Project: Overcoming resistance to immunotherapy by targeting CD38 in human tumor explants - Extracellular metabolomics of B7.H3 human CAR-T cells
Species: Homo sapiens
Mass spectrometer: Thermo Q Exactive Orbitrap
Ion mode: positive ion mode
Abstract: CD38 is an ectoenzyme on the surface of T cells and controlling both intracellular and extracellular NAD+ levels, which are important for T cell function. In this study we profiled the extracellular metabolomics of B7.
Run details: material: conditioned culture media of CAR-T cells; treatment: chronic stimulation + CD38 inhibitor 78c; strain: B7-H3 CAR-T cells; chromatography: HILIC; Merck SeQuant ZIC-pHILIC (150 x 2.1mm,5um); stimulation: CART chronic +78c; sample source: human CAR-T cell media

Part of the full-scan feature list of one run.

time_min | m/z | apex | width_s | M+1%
5.76 | 526.222 | 1.2e6 | 39 | -
5.76 | 86.094 | 1.1e6 | 13 | -
5.76 | 81.045 | 9.4e5 | 50 | -
5.76 | 217.118 | 5.9e5 | 18 | -
5.76 | 213.087 | 5.3e5 | 17 | -
5.76 | 158.093 | 4.4e5 | 15 | -
5.76 | 239.175 | 4.4e5 | 16 | -
5.76 | 170.118 | 3.7e5 | 25 | -
5.76 | 276.090 | 3.6e5 | 15 | -
5.76 | 85.028 | 3.5e5 | 21 | -
5.76 | 270.113 | 3.3e5 | 8 | -
5.76 | 138.067 | 3.3e5 | 9 | -
5.76 | 109.101 | 3.2e5 | 13 | -
5.78 | 176.092 | 3.6e5 | 15 | -
5.80 | 152.047 | 4.2e5 | 21 | -
5.80 | 286.140 | 3.5e5 | 16 | -
5.82 | 160.097 | 1.1e6 | 15 | -
5.84 | 119.083 | 3.6e5 | 5 | -
5.84 | 180.077 | 3.5e5 | 15 | -
5.84 | 182.093 | 3.4e5 | 13 | -
5.84 | 236.055 | 3.3e5 | 9 | -
5.86 | 193.155 | 3.0e6 | 10 | 11
5.86 | 112.051 | 1.6e6 | 14 | -
5.88 | 304.150 | 2.0e6 | 14 | -
5.88 | 350.182 | 1.8e6 | 19 | -
5.88 | 106.086 | 1.4e6 | 15 | -
5.88 | 127.073 | 5.1e5 | 16 | -
5.89 | 132.085 | 1.5e6 | 16 | -
5.89 | 118.078 | 1.1e6 | 19 | -
5.89 | 86.076 | 8.7e5 | 21 | -
5.91 | 132.144 | 2.5e6 | 7 | -
5.91 | 132.062 | 2.4e6 | 19 | -
5.91 | 131.090 | 4.3e5 | 14 | -
5.91 | 126.055 | 3.6e5 | 22 | -
5.93 | 132.112 | 1.2e6 | 15 | -
5.93 | 195.038 | 1.0e6 | 9 | -
5.93 | 82.065 | 8.4e5 | 22 | -
5.93 | 329.142 | 6.9e5 | 13 | -
5.93 | 203.055 | 5.7e5 | 24 | -
5.93 | 236.124 | 4.0e5 | 16 | -
